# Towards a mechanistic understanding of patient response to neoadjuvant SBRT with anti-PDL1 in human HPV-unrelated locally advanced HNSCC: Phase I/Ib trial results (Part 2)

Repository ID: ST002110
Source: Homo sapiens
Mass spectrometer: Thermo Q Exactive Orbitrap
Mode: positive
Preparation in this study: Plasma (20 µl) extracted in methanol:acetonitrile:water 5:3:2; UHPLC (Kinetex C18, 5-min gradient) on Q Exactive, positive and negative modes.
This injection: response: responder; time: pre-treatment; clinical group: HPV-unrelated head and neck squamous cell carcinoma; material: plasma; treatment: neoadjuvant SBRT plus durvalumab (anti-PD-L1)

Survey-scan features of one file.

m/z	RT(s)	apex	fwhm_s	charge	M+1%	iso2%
512.415	156	3.5e3	5	-	-	-
130.086	156	1.9e3	4	-	-	-
179.093	156	1.5e4	5	-	-	-
135.079	156	4.8e3	2	-	-	-
84.057	157	1.4e4	5	-	-	-
782.060	157	4.0e3	11	-	-	-
468.389	157	3.4e3	6	-	-	-
105.953	157	1.1e5	3	-	-	-
518.323	157	1.5e4	7	1	30	-
732.608	157	1.1e4	26	-	-	-
380.337	157	5.0e3	3	-	-	-
336.325	157	4.4e3	2	-	-	-
429.318	157	3.9e3	3	-	-	-
454.292	157	3.1e3	3	-	-	-
127.086	157	2.6e3	5	-	-	-
789.674	157	1.7e3	10	-	-	-
297.240	157	1.3e3	2	-	-	-
81.045	158	7.2e4	4	-	-	-
113.071	158	5.1e4	4	-	-	-
835.603	158	1.0e4	20	-	-	-
100.039	158	5.5e3	4	-	-	-
794.059	158	5.2e3	8	-	-	-
132.035	158	4.1e3	4	-	-	-
773.652	158	3.3e3	13	-	-	-
540.305	158	3.2e3	5	-	-	-
85.067	158	3.2e3	4	-	-	-
130.050	158	2.7e3	18	-	-	-
172.152	158	2.6e3	4	-	-	-
141.085	158	2.5e3	5	-	-	-
175.954	158	2.3e3	7	-	-	-
771.572	158	1.9e3	5	-	-	-
161.082	158	8.8e3	8	-	-	-
148.087	158	4.5e3	8	-	-	-
209.013	158	4.3e3	26	-	-	-
134.071	158	3.9e3	4	-	-	-
137.082	158	3.4e3	7	-	-	-
177.077	158	2.7e3	7	-	-	-
226.012	159	1.1e4	63	-	-	-
118.122	159	4.1e3	19	-	-	-
108.068	159	2.2e3	7	-	-	-
254.247	159	1.9e3	16	-	-	-
526.431	159	1.9e3	6	-	-	-
148.935	159	1.9e3	10	-	-	-
89.115	159	1.8e3	6	-	-	-
261.130	159	1.5e3	4	-	-	-
85.039	159	1.2e4	4	-	-	-
352.320	159	7.3e3	2	-	-	-
120.055	159	6.0e3	4	-	-	-
140.904	159	4.6e3	6	-	-	-
107.967	159	4.6e3	6	-	-	-
84.044	159	4.2e3	9	-	-	-
106.039	159	4.0e3	8	-	-	-
346.308	159	4.0e3	2	-	-	-
179.933	159	3.5e3	15	-	-	-
82.048	159	3.3e3	8	-	-	-
90.055	159	3.2e3	4	-	-	-
203.933	159	3.1e3	6	-	-	-
79.021	159	2.9e3	5	-	-	-
116.070	159	2.6e3	15	-	-	-
162.907	159	2.4e3	6	-	-	-
797.528	159	1.9e3	4	-	-	-
181.930	159	1.9e3	10	-	-	-
130.095	159	1.9e3	3	-	-	-
643.587	159	1.9e3	4	-	-	-
226.035	159	1.8e3	8	-	-	-
72.081	159	1.4e3	5	-	-	-
78.031	159	1.2e3	3	-	-	-
104.107	160	2.4e4	3	-	-	-
184.985	160	2.1e4	80	-	-	-
86.096	160	1.5e4	7	-	-	-
838.509	160	6.5e3	12	-	-	-
122.924	160	5.4e3	5	-	-	-
346.009	160	4.6e3	24	-	-	-
774.597	160	3.5e3	20	-	-	-
822.538	160	3.5e3	14	-	-	-
176.143	160	3.2e3	7	-	-	-
727.570	160	3.0e3	9	-	-	-
216.923	160	2.5e3	11	-	-	-
123.941	160	2.4e3	8	-	-	-
367.991	160	2.4e3	12	-	-	-
228.232	160	4.0e3	3	-	-	-
385.292	160	3.5e3	5	-	-	-
107.070	160	3.1e3	17	-	-	-
151.131	160	2.2e3	3	-	-	-
184.069	160	2.0e3	21	-	-	-
96.064	160	1.6e3	9	-	-	-
341.266	161	4.7e3	6	-	-	-
868.540	161	2.0e3	5	-	-	-
786.600	161	1.9e5	26	-	-	-
103.955	161	1.5e5	6	-	-	-
544.339	161	5.1e4	3	1	27	-
788.610	161	3.9e4	17	-	-	-
813.683	161	3.1e4	11	1	53	-
762.591	161	1.6e4	17	-	-	-
566.321	161	8.8e3	3	1	37	-
794.565	161	8.7e3	15	-	-	-
795.572	161	7.9e3	11	-	-	-
790.572	161	7.0e3	14	1	59	-
140.011	161	5.3e3	27	-	-	-
90.507	161	3.9e3	19	-	-	-
797.587	161	3.9e3	7	-	-	-
800.671	161	3.8e3	30	-	-	-
746.603	161	3.7e3	10	-	-	-
838.628	161	3.7e3	23	-	-	-
864.517	161	3.6e3	9	-	-	-
226.216	161	2.3e3	8	-	-	-
516.305	161	2.2e3	4	-	-	-
754.592	161	2.0e3	3	-	-	-
764.555	161	1.8e3	5	-	-	-
774.540	161	1.7e3	4	-	-	-
135.003	161	1.4e3	4	-	-	-
568.339	162	2.9e4	4	1	32	-
494.323	162	1.2e4	6	1	30	-
590.321	162	7.6e3	4	1	50	-
792.551	162	4.3e3	18	-	-	-
836.668	162	3.3e3	11	-	-	-
745.556	162	3.0e3	7	-	-	-
809.082	162	2.8e3	6	1	69	-
771.068	162	1.9e3	6	-	-	-
785.082	163	1.8e3	4	-	-	-
745.591	163	1.7e3	8	-	-	-
139.050	163	1.4e3	4	-	-	-
102.091	163	5.0e4	18	-	-	-
835.664	163	6.4e3	11	-	-	-
350.326	163	6.2e3	10	-	-	-
815.691	163	6.2e3	11	-	-	-
796.076	163	5.8e3	23	-	-	-
482.360	163	5.4e3	12	-	-	-
380.255	163	5.0e3	10	-	-	-
788.670	163	4.7e3	21	-	-	-
866.538	163	4.6e3	19	-	-	-
820.581	163	3.5e3	17	1	64	-
224.988	163	3.2e3	22	-	-	-
130.086	163	2.9e3	15	-	-	-
454.163	163	1.7e3	8	-	-	-
761.642	163	1.6e3	3	-	-	-
754.565	163	1.6e3	5	-	-	-
701.530	163	1.6e3	5	-	-	-
118.086	164	4.4e4	33	-	-	-
139.988	164	4.1e4	81	-	-	-
84.057	164	1.8e4	7	-	-	-
785.650	164	1.7e4	25	-	-	-
181.014	164	1.7e4	75	-	-	-
355.281	164	8.8e3	11	1	27	-
210.127	164	6.7e3	55	-	-	-
793.557	164	5.6e3	11	-	-	-
706.589	164	3.1e3	26	-	-	-
333.300	164	2.4e3	11	-	-	-
147.076	164	2.1e3	12	-	-	-
226.951	164	1.9e3	7	-	-	-
195.993	164	1.8e3	9	-	-	-
148.112	164	1.4e3	3	-	-	-
157.988	164	1.4e3	7	-	-	-
183.010	164	6.6e3	72	-	-	-
112.519	164	2.8e3	7	-	-	-
140.996	164	2.5e3	19	-	-	-
690.562	164	2.3e3	9	-	-	-
677.552	164	1.7e3	9	-	-	-
213.983	164	1.5e3	7	-	-	-
735.572	165	4.7e3	11	-	-	-
771.572	165	2.1e3	9	-	-	-
98.961	165	2.1e3	12	-	-	-
125.000	165	2.1e3	6	-	-	-
178.949	165	1.8e3	8	-	-	-
793.590	165	1.8e3	7	-	-	-
221.994	165	1.7e3	14	-	-	-
326.305	165	5.0e3	2	-	-	-
158.986	165	3.2e3	21	-	-	-
143.981	165	2.9e3	15	-	-	-
368.425	165	1.8e3	10	-	-	-
720.588	165	1.5e3	11	-	-	-
779.603	165	1.3e3	3	-	-	-
131.533	166	4.0e4	36	-	-	-
132.531	166	2.0e4	26	-	-	-
132.035	166	7.5e3	3	-	-	-
796.618	166	6.7e3	22	-	-	-
482.404	166	6.1e3	4	1	40	-
526.430	166	5.4e3	4	1	42	-
476.274	166	4.4e3	3	-	-	-
570.457	166	4.2e3	3	-	-	-
343.286	166	3.9e3	3	-	-	-
133.530	166	2.7e3	38	-	-	-
821.082	166	1.9e3	6	-	-	-
742.537	166	1.7e3	12	-	-	-
125.084	166	1.7e3	9	-	-	-
468.308	166	3.2e4	6	1	27	-
454.292	166	1.7e4	6	-	-	-
490.290	166	7.5e3	6	-	-	-
752.556	166	6.4e3	7	1	50	-
443.334	166	4.8e3	5	-	-	-
350.342	166	2.6e3	4	-	-	-
531.386	166	2.1e3	3	-	-	-
282.168	166	2.1e3	11	-	-	-
429.372	166	2.1e3	10	-	-	-
182.018	166	1.7e3	6	-	-	-
395.356	167	1.8e3	3	-	-	-
207.017	168	8.0e3	47	-	-	-
337.167	168	6.6e3	2	-	-	-
100.039	168	4.7e3	3	-	-	-
120.025	168	3.9e3	10	-	-	-
151.097	168	2.4e3	6	-	-	-
171.943	168	1.5e3	5	-	-	-
480.308	168	2.6e4	6	1	25	-
84.057	168	1.8e4	6	-	-	-
729.590	168	1.4e4	23	-	-	-
394.352	168	1.1e4	4	-	-	-
438.379	168	8.8e3	5	-	-	-
399.308	168	5.8e3	9	-	-	-
90.507	168	4.8e3	8	-	-	-
377.326	168	4.6e3	2	-	-	-
455.296	168	4.0e3	8	-	-	-
824.555	168	3.8e3	14	1	63	-
797.082	168	3.7e3	5	-	-	-
293.097	168	3.6e3	6	-	-	-
820.619	168	3.3e3	10	-	-	-
798.538	168	3.2e3	19	-	-	-
483.364	168	2.9e3	4	-	-	-
252.174	168	2.7e3	17	-	-	-
822.537	168	2.5e3	3	-	-	-
793.053	168	2.4e3	4	-	-	-
772.618	168	2.0e3	5	-	-	-
738.506	168	1.7e3	6	-	-	-
198.017	168	1.7e3	11	-	-	-
93.057	168	1.2e3	4	-	-	-
704.577	169	3.9e4	39	-	-	-
768.589	169	2.3e4	23	1	47	22
163.098	169	1.6e4	4	-	-	-
502.290	169	7.4e3	5	1	35	-
799.667	169	6.5e3	7	-	-	-
178.991	169	4.1e3	17	-	-	-
763.594	169	4.0e3	26	-	-	-
807.067	169	3.7e3	3	-	-	-
643.587	169	2.5e3	13	-	-	-
819.572	169	2.4e3	6	-	-	-
750.540	169	2.3e3	3	-	-	-
311.255	169	2.0e3	7	-	-	-
112.519	169	1.9e3	9	-	-	-
90.055	169	1.2e3	4	-	-	-
105.953	169	3.3e4	8	-	-	-
700.571	169	7.7e3	4	-	-	-
760.640	169	5.7e3	6	-	-	-
814.626	169	4.0e3	16	-	-	-
784.076	169	4.0e3	7	-	-	-
98.984	169	3.5e3	12	-	-	-
176.143	169	3.5e3	5	-	-	-
798.597	169	2.9e3	20	-	-	-
333.334	169	2.6e3	20	-	-	-
797.528	169	2.3e3	4	-	-	-
747.607	169	2.2e3	4	-	-	-
666.603	169	2.0e3	4	-	-	-
747.571	169	1.7e3	3	-	-	-
175.954	169	1.6e3	5	-	-	-
865.528	169	1.3e3	6	-	-	-
544.339	170	2.4e5	4	1	30	6
269.226	170	1.1e5	2	1	22	-
140.082	170	5.9e4	6	-	-	-
566.321	170	5.3e4	5	1	33	-
179.093	170	2.7e4	5	-	-	-
104.107	170	2.5e4	3	-	-	-
111.519	170	1.5e4	43	-	-	-
139.915	170	1.3e4	3	-	-	-
79.990	170	1.1e4	4	-	-	-
186.981	170	8.9e3	65	-	-	-
174.957	170	8.7e3	21	-	-	-
152.082	170	6.7e3	4	-	-	-
149.082	170	5.5e3	3	-	-	-
132.056	170	5.5e3	8	-	-	-
94.065	170	5.3e3	5	-	-	-
123.941	170	5.2e3	5	-	-	-
102.055	170	5.2e3	25	-	-	-
120.056	170	5.1e3	3	-	-	-
228.007	170	4.5e3	6	-	-	-
582.295	170	3.9e3	4	-	-	-
108.081	170	3.7e3	4	-	-	-
531.407	170	3.5e3	3	-	-	-
801.679	170	3.1e3	5	-	-	-
138.102	170	2.4e3	19	-	-	-
184.112	170	1.9e3	7	-	-	-
155.154	170	1.4e3	4	-	-	-
217.979	170	7.2e3	38	-	-	-
818.602	170	3.3e3	31	-	-	-
125.000	170	2.9e3	8	-	-	-
84.066	170	2.8e3	5	-	-	-
764.521	170	1.7e3	9	-	-	-
111.020	171	6.2e4	65	-	-	-
81.045	171	5.8e4	2	-	-	-
113.071	171	4.3e4	2	-	-	-
223.988	171	2.7e4	36	-	-	-
85.084	171	9.5e3	13	-	-	-
730.593	171	6.7e3	25	-	-	-
140.991	171	2.4e3	27	-	-	-
87.092	171	1.8e3	14	-	-	-
285.334	171	1.7e3	9	-	-	-
864.519	171	1.6e3	8	-	-	-
742.538	171	1.6e3	4	-	-	-
188.978	171	1.4e3	5	-	-	-
226.159	171	1.4e3	5	-	-	-
116.071	171	1.2e3	3	-	-	-
520.339	172	1.2e5	4	1	28	4
701.558	172	2.9e4	13	1	44	-
542.321	172	2.3e4	4	1	30	-
756.553	172	2.2e4	20	1	54	-
256.263	172	1.8e4	2	-	-	-
215.983	172	1.3e4	40	-	-	-
812.670	172	1.2e4	23	-	-	-
742.572	172	5.6e3	6	-	-	-
778.536	172	5.6e3	6	-	-	-
809.648	172	4.8e3	9	-	-	-
624.280	172	3.8e3	4	-	-	-
512.334	172	2.9e3	5	-	-	-
91.504	172	2.9e3	3	-	-	-
133.063	172	2.3e3	14	-	-	-
151.123	172	2.0e3	5	-	-	-
834.653	172	2.0e3	5	-	-	-
133.033	172	2.0e3	10	-	-	-
151.131	172	2.0e3	5	-	-	-
178.949	172	1.8e3	10	-	-	-
731.541	172	1.8e3	4	-	-	-
78.031	172	1.5e3	8	-	-	-
155.118	172	1.5e3	9	-	-	-
129.958	172	1.1e3	4	-	-	-
140.082	174	1.6e4	3	-	-	-
70.048	174	7.5e2	5	-	-	-
282.279	174	2.0e4	2	-	-	-
723.540	174	5.0e3	19	-	-	-
157.988	174	1.4e3	10	-	-	-
494.323	175	5.2e4	7	1	30	-
438.297	175	4.3e3	8	-	-	-
98.079	175	1.8e3	3	-	-	-
110.020	176	1.2e4	8	-	-	-
818.565	176	2.0e3	19	-	-	-
770.062	176	1.6e3	3	-	-	-
196.865	176	1.4e3	5	-	-	-
254.190	176	1.4e3	9	-	-	-
822.538	177	2.3e3	3	-	-	-
172.976	177	2.0e3	17	-	-	-
182.018	177	1.6e3	9	-	-	-
858.597	177	1.6e3	5	-	-	-
808.583	177	7.9e4	19	1	52	-
516.305	177	1.3e4	7	1	36	-
835.665	177	7.2e3	6	-	-	-
795.572	177	6.1e3	9	-	-	-
831.570	177	5.7e3	11	-	-	-
730.537	177	4.7e3	6	-	-	-
840.523	177	4.7e3	3	-	-	-
807.067	177	3.8e3	5	-	-	-
508.375	177	3.8e3	9	-	-	-
779.539	177	3.4e3	13	-	-	-
751.572	177	3.2e3	5	-	-	-
584.472	177	3.0e3	4	-	-	-
228.232	177	2.9e3	6	-	-	-
482.324	177	2.8e3	5	-	-	-
336.326	177	2.7e3	4	-	-	-
819.571	177	2.3e3	13	-	-	-
208.015	177	1.9e3	30	-	-	-
115.095	177	1.6e3	5	-	-	-
364.357	177	1.4e3	10	-	-	-
104.107	178	1.3e4	2	-	-	-
79.990	178	1.0e4	2	-	-	-
226.180	178	7.1e3	6	-	-	-
354.336	178	6.5e3	2	-	-	-
570.355	178	5.2e3	5	-	-	-
733.556	178	4.5e3	13	-	-	-
216.981	178	4.0e3	27	-	-	-
771.605	178	2.9e3	6	-	-	-
308.295	178	2.9e3	2	-	-	-
867.544	178	2.5e3	6	-	-	-
106.950	178	2.4e3	13	-	-	-
152.047	178	2.4e3	18	-	-	-
865.526	178	2.4e3	5	-	-	-
261.130	178	2.1e3	6	-	-	-
123.941	178	1.9e3	5	-	-	-
148.935	178	1.7e3	6	-	-	-
240.232	178	1.6e3	4	-	-	-
172.169	178	1.6e3	5	-	-	-
81.045	178	8.2e4	3	-	-	-
84.057	178	1.7e4	5	-	-	-
71.060	178	1.0e4	4	-	-	-
122.924	178	4.6e3	4	-	-	-
797.527	178	2.5e3	5	-	-	-
121.023	178	2.2e3	11	-	-	-
116.070	178	2.2e3	14	-	-	-
131.082	178	1.8e3	6	-	-	-
747.608	178	1.6e3	7	-	-	-
140.082	179	5.4e4	3	-	-	-
179.093	179	1.4e4	3	-	-	-
163.098	179	1.3e4	5	-	-	-
148.087	179	5.2e3	2	-	-	-
120.055	179	4.7e3	5	-	-	-
134.071	179	4.2e3	4	-	-	-
135.079	179	3.0e3	4	-	-	-
193.108	179	2.1e3	4	-	-	-
521.420	179	9.0e3	2	1	42	-
561.412	179	4.6e3	2	-	-	-
114.074	179	3.4e3	4	-	-	-
268.263	179	2.3e3	7	-	-	-
96.064	179	2.1e3	4	-	-	-
256.263	179	1.3e3	5	-	-	-
830.566	180	1.1e4	13	-	-	-
732.553	180	9.5e3	22	-	-	-
